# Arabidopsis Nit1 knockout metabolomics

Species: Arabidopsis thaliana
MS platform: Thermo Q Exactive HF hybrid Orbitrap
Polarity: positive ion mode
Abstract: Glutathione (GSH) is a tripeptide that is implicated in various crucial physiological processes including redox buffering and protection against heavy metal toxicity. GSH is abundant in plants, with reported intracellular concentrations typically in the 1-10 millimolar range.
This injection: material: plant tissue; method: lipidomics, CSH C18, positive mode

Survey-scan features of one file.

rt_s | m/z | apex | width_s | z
711 | 279.1740 | 5.2e5 | 3 | -
712 | 214.1021 | 1.5e6 | 17 | -
712 | 1018.9353 | 5.7e5 | 2 | 1
713 | 850.8395 | 1.8e6 | 3 | 1
713 | 1071.9594 | 7.5e5 | 3 | 1
713 | 874.8392 | 5.1e5 | 3 | 1
714 | 1049.9046 | 4.7e6 | 3 | 1
714 | 749.6972 | 3.6e6 | 3 | 1
714 | 824.8237 | 3.0e6 | 3 | 1
714 | 766.7244 | 1.6e6 | 3 | 1
714 | 613.5721 | 1.3e6 | 4 | 1
714 | 551.5562 | 1.3e6 | 3 | 1
714 | 1065.8779 | 6.1e5 | 3 | 1
714 | 945.8410 | 6.0e5 | 3 | 1
714 | 261.2325 | 5.9e5 | 3 | 2
714 | 261.4832 | 5.2e5 | 3 | -
714 | 914.8708 | 4.0e6 | 4 | -
716 | 876.8539 | 5.1e5 | 3 | 1
716 | 1127.0636 | 2.5e6 | 2 | 1
716 | 338.3422 | 7.4e5 | 3 | -
716 | 812.5814 | 6.0e5 | 3 | -
716 | 323.1972 | 5.7e5 | 3 | -
717 | 132.1385 | 6.8e5 | 23 | -
717 | 915.8739 | 3.1e6 | 3 | -
717 | 864.8548 | 3.0e6 | 2 | 1
717 | 477.4465 | 1.6e6 | 3 | 1
717 | 245.2253 | 1.4e6 | 3 | 2
717 | 341.3210 | 1.3e6 | 3 | 1
717 | 890.8707 | 1.2e6 | 3 | 1
717 | 409.3836 | 1.1e6 | 3 | -
717 | 327.3051 | 1.1e6 | 3 | 1
717 | 369.3523 | 1.0e6 | 5 | -
717 | 784.5505 | 9.9e5 | 3 | 1
717 | 531.4938 | 8.8e5 | 3 | 1
717 | 245.4755 | 8.7e5 | 3 | -
717 | 203.1798 | 8.6e5 | 3 | -
717 | 189.1641 | 8.6e5 | 3 | -
717 | 259.2424 | 8.3e5 | 3 | -
717 | 273.2583 | 8.0e5 | 3 | -
717 | 463.4308 | 7.9e5 | 3 | -
717 | 392.7785 | 7.7e5 | 2 | -
717 | 395.3680 | 6.9e5 | 3 | -
717 | 205.1956 | 6.8e5 | 3 | -
717 | 231.2110 | 6.8e5 | 3 | -
717 | 406.7944 | 6.7e5 | 4 | 2
717 | 163.1483 | 6.4e5 | 3 | -
717 | 245.2329 | 5.7e5 | 2 | 2
717 | 353.3210 | 5.6e5 | 3 | -
717 | 951.2972 | 5.5e5 | 2 | -
717 | 339.3052 | 5.4e5 | 2 | -
717 | 407.3678 | 5.4e5 | 2 | -
717 | 177.1641 | 5.1e5 | 3 | -
718 | 985.8727 | 5.0e6 | 3 | 1
718 | 1006.9364 | 3.8e6 | 3 | 1
718 | 238.7210 | 1.4e6 | 3 | 2
718 | 217.1953 | 1.2e6 | 3 | -
718 | 238.9717 | 1.1e6 | 3 | -
718 | 381.3523 | 9.5e5 | 3 | 1
718 | 238.7287 | 8.4e5 | 3 | -
718 | 599.5560 | 7.6e5 | 3 | 1
718 | 304.2121 | 6.4e5 | 3 | -
718 | 238.9795 | 6.1e5 | 3 | -
718 | 285.2582 | 5.5e5 | 3 | -
718 | 619.6188 | 3.8e6 | 3 | 1
718 | 149.1328 | 8.8e5 | 3 | -
718 | 191.1797 | 7.4e5 | 3 | -
718 | 975.8307 | 5.7e5 | 3 | 1
719 | 921.8410 | 1.1e6 | 3 | 1
719 | 636.6453 | 1.0e6 | 2 | 1
719 | 1018.2898 | 7.5e5 | 2 | 2
720 | 988.3056 | 8.7e5 | 2 | 2
720 | 434.8255 | 6.4e5 | 2 | 2
721 | 1020.9493 | 3.8e6 | 2 | 1
721 | 988.9287 | 1.6e6 | 3 | 1
721 | 904.8846 | 1.5e6 | 2 | 1
721 | 1014.9438 | 1.1e6 | 2 | 1
721 | 868.6453 | 1.0e6 | 2 | 1
721 | 545.5094 | 8.4e5 | 6 | 1
721 | 962.9131 | 7.1e5 | 2 | 1
721 | 1067.8930 | 5.6e5 | 2 | -
721 | 766.7236 | 3.0e6 | 2 | 1
721 | 261.7362 | 1.1e6 | 2 | 2
721 | 261.9869 | 8.8e5 | 2 | -
721 | 1054.2987 | 8.6e5 | 2 | 2
721 | 261.7451 | 6.3e5 | 2 | -
721 | 1117.0440 | 5.3e5 | 2 | 1
721 | 395.3679 | 5.0e5 | 3 | -
722 | 1073.9778 | 7.7e5 | 3 | 1
722 | 968.9176 | 2.1e6 | 3 | 1
722 | 878.8699 | 1.7e6 | 2 | 1
722 | 687.6815 | 1.4e6 | 2 | 1
722 | 902.8699 | 1.0e6 | 2 | 1
722 | 1024.8159 | 7.3e5 | 2 | 2
723 | 551.5563 | 5.4e5 | 2 | 1
723 | 1091.8084 | 4.9e6 | 2 | 2
723 | 1091.3079 | 2.3e6 | 2 | -
723 | 852.8541 | 7.7e5 | 3 | 1
724 | 1061.8252 | 8.3e5 | 2 | 2
724 | 1034.9661 | 6.3e5 | 3 | -
724 | 397.3835 | 5.4e5 | 3 | -
